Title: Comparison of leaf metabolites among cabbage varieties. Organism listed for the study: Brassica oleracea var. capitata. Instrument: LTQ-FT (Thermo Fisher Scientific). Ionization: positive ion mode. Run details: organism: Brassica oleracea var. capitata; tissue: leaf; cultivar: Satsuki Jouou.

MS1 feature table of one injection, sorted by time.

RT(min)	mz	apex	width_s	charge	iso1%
33.99	1124.722	8.8e3	17	-	-
34.02	1120.648	8.7e3	15	-	-
34.05	470.357	3.7e4	179	-	-
34.05	381.035	3.1e4	19	-	-
34.15	224.185	1.9e4	50	-	-
34.21	545.943	1.3e4	19	-	-
34.24	378.039	5.5e4	19	-	-
34.24	469.348	1.0e4	19	-	-
34.24	1119.766	9.3e3	65	-	-
34.24	1147.757	7.0e3	19	-	-
34.28	695.464	1.2e4	62	-	-
34.28	811.439	6.8e3	21	-	-
34.31	249.206	1.9e4	30	-	-
34.31	308.000	1.8e4	23	-	-
34.31	239.212	9.6e3	25	-	-
34.31	611.263	7.5e3	30	-	-
34.37	1139.573	7.5e3	15	-	-
34.40	818.914	2.0e4	28	-	-
34.40	540.621	7.8e3	42	-	-
34.43	382.029	2.6e4	36	-	-
34.50	266.232	4.9e4	71	-	-
34.50	142.097	1.1e4	21	-	-
34.50	377.049	7.2e3	17	-	-
34.53	726.345	1.0e4	19	-	-
34.53	810.954	9.1e3	66	-	-
34.56	308.000	1.7e4	15	-	-
34.56	224.185	1.6e4	44	-	-
34.59	610.273	1.9e4	19	-	-
34.59	249.206	1.6e4	15	-	-
34.59	780.554	6.7e3	15	-	-
34.62	812.419	1.1e4	48	-	-
34.65	811.400	2.6e4	66	-	-
34.65	540.604	1.8e4	15	-	-
34.65	541.615	1.6e4	22	-	-
34.68	309.997	1.7e4	58	-	-
34.71	315.093	1.7e4	21	-	-
34.71	249.206	1.6e4	15	-	-
34.71	380.037	1.6e4	13	-	-
34.74	1133.741	1.5e4	122	-	-
34.74	609.235	8.9e3	104	-	-
34.78	266.232	4.3e4	40	-	-
34.78	228.195	2.4e4	7	-	-
34.78	241.074	1.3e4	30	-	-
34.81	551.853	2.3e4	130	-	-
34.81	811.902	1.6e4	13	-	-
34.81	1119.769	8.3e3	25	-	-
34.87	308.000	2.3e4	27	-	-
34.87	198.185	1.4e4	104	-	-
34.90	249.206	2.0e4	9	-	-
34.90	540.927	1.0e4	48	-	-
34.93	228.196	3.9e4	16	-	-
34.93	608.267	1.1e4	49	-	-
34.93	142.097	9.7e3	44	-	-
34.95	318.298	3.2e4	9	-	-
34.95	318.293	1.7e4	7	-	-
34.95	315.093	1.6e4	16	-	-
34.95	671.464	9.1e3	35	-	-
34.95	1101.765	8.2e3	109	-	-
34.95	378.017	8.2e3	70	-	-
35.01	381.035	3.5e4	55	-	-
35.01	551.351	3.0e4	22	-	-
35.01	309.997	1.6e4	20	-	-
35.07	345.282	6.6e3	17	-	-
35.10	1104.705	1.4e4	62	-	-
35.14	377.032	1.7e4	449	-	-
35.14	215.338	1.0e4	11	-	-
35.16	239.212	1.0e4	38	-	-
35.16	540.937	8.3e3	19	-	-
35.16	1124.722	7.1e3	33	-	-
35.20	315.093	1.8e4	15	-	-
35.20	545.943	1.3e4	22	-	-
35.23	609.291	5.1e4	747	-	-
35.23	379.034	1.8e4	165	-	-
35.23	241.074	1.3e4	46	-	-
35.23	377.046	1.0e4	18	-	-
35.23	552.354	9.4e3	18	-	-
35.23	324.207	9.3e3	20	-	-
35.23	463.130	9.0e3	31	-	-
35.26	308.000	1.9e4	11	-	-
35.26	1141.657	1.4e4	80	-	-
35.26	833.471	7.9e3	11	-	-
35.32	1123.747	7.6e3	17	-	-
35.32	819.415	6.8e3	9	-	-
35.38	726.345	1.1e4	26	-	-
35.38	541.614	1.0e4	15	-	-
35.38	780.554	8.9e3	38	-	-
35.38	811.459	8.4e3	9	-	-
35.41	693.449	1.9e4	81	-	-
35.41	309.997	1.7e4	28	-	-
35.44	380.038	1.6e4	26	-	-
35.47	381.035	3.4e4	26	-	-
35.47	728.364	1.2e4	9	-	-
35.47	341.250	7.4e3	19	-	-
35.51	541.274	1.2e4	21	-	-
35.51	1146.754	9.9e3	58	-	-
35.54	315.093	2.3e4	21	-	-
35.54	612.289	1.1e4	28	-	-
35.54	235.185	6.9e3	61	-	-
35.57	224.185	1.2e4	35	-	-
35.60	382.029	2.9e4	66	-	-
